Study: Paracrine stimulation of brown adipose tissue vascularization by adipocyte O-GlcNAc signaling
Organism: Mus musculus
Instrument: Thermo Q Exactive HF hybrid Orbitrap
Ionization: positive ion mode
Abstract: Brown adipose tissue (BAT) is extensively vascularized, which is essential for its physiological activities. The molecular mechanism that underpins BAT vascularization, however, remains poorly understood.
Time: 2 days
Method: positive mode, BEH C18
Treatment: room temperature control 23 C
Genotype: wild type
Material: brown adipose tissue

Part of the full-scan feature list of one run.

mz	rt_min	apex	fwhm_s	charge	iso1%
197.1538	9.81	8.0e5	3	-	-
279.2318	9.81	8.0e5	3	-	-
97.1013	9.81	7.6e5	3	-	-
155.1067	9.81	6.7e5	3	-	-
171.1381	9.81	6.5e5	3	-	-
183.1378	9.81	5.8e5	3	-	-
165.1276	9.81	5.7e5	3	-	-
83.0856	9.81	5.5e5	4	-	-
167.1432	9.81	5.5e5	3	-	-
207.1746	9.81	5.2e5	3	-	-
283.2632	9.81	5.0e5	3	-	-
123.0554	9.81	4.7e5	7	-	-
181.1589	9.81	4.6e5	3	-	-
153.1275	9.81	4.4e5	5	-	-
133.1013	9.81	4.3e5	3	-	-
169.1225	9.81	4.3e5	3	-	-
295.2628	9.81	3.8e5	3	-	-
125.1326	9.81	3.7e5	3	-	-
161.1326	9.81	3.7e5	3	-	-
139.1119	9.81	3.7e5	17	-	-
157.1225	9.81	3.4e5	3	-	-
131.1180	9.81	3.3e5	3	-	-
143.1068	9.81	3.2e5	4	-	-
297.2425	9.81	3.1e5	5	-	-
70.3107	9.81	3.0e5	2	-	-
311.1853	9.81	3.0e5	6	-	-
193.1590	9.82	2.8e6	3	1	14
211.1695	9.82	2.7e6	3	1	14
270.2791	9.82	2.5e6	3	1	17
226.1803	9.82	2.0e6	3	1	10
244.1908	9.82	1.8e6	3	-	-
330.2766	9.82	1.7e6	4	-	-
250.1778	9.82	1.3e6	4	-	-
175.1483	9.82	1.3e6	3	-	-
95.0856	9.82	1.2e6	8	-	-
292.2609	9.82	9.5e5	2	-	-
243.1955	9.82	8.4e5	2	-	-
297.2788	9.82	7.1e5	3	-	-
221.1752	9.82	5.9e5	2	-	-
323.2574	9.82	4.9e5	4	-	-
119.0857	9.82	4.5e5	5	-	-
210.1855	9.82	4.5e5	3	-	-
151.1119	9.82	4.2e5	2	-	-
137.0963	9.82	3.1e5	6	-	-
105.0700	9.82	3.0e5	6	-	-
421.7828	9.83	3.6e6	2	2	53
104.1071	9.83	3.1e6	3	-	-
543.3455	9.83	2.2e6	2	-	-
530.3799	9.83	1.8e6	2	-	-
429.7687	9.83	1.4e6	3	2	55
413.7939	9.83	9.0e5	2	2	65
131.0911	9.83	8.7e5	3	-	-
429.2706	9.83	7.8e5	2	-	-
136.5865	9.83	7.2e5	2	-	-
131.0927	9.83	6.5e5	3	-	-
310.1620	9.83	4.3e5	2	-	-
562.3275	9.83	1.5e6	3	-	-
289.6487	9.83	5.8e5	3	-	-
385.1825	9.84	1.4e6	3	1	22
504.3067	9.84	1.1e6	3	-	-
281.6627	9.84	8.6e5	4	2	33
369.2188	9.84	4.1e5	2	-	-
369.2101	9.85	1.2e6	2	-	-
375.2270	9.85	5.3e5	2	-	-
400.7592	9.85	3.8e5	3	2	54
260.6392	9.86	3.6e5	2	-	-
307.1943	9.87	2.1e6	2	1	19
323.1667	9.87	1.2e6	2	-	-
550.3879	9.87	1.0e6	2	-	-
296.2947	9.87	8.7e5	7	1	18
432.2776	9.87	6.4e5	3	-	-
323.2430	9.87	6.0e5	2	-	-
322.1697	9.87	6.0e5	2	-	-
355.1930	9.87	5.3e5	2	-	-
339.2205	9.87	4.7e5	2	-	-
269.2475	9.87	4.5e5	3	-	-
318.2765	9.87	4.0e5	7	-	-
325.1670	9.87	3.7e5	2	-	-
242.2116	9.88	4.8e6	3	1	16
409.3118	9.88	2.5e6	3	-	-
175.9855	9.88	1.2e6	10	-	-
98.9615	9.88	9.7e5	10	-	-
130.9877	9.88	9.6e5	10	-	-
127.9795	9.88	7.8e5	10	-	-
134.9966	9.88	7.4e5	10	-	-
125.9864	9.88	6.4e5	5	-	-
424.2826	9.88	6.2e5	4	1	29
172.9881	9.88	3.3e5	9	-	-
250.1778	9.89	2.2e6	3	1	15
140.9619	9.89	1.8e6	10	-	-
221.1752	9.89	9.8e5	3	-	-
145.9546	9.89	7.5e5	11	-	-
431.3845	9.89	6.2e5	3	-	-
198.1855	9.89	5.4e5	2	-	-
88.9685	9.89	5.1e5	10	-	-
793.6278	9.89	5.1e5	2	-	-
220.1674	9.89	3.6e5	3	-	-
103.0060	9.89	3.4e5	8	-	-
362.3030	9.89	3.3e5	3	-	-
104.9635	9.89	3.2e5	10	-	-
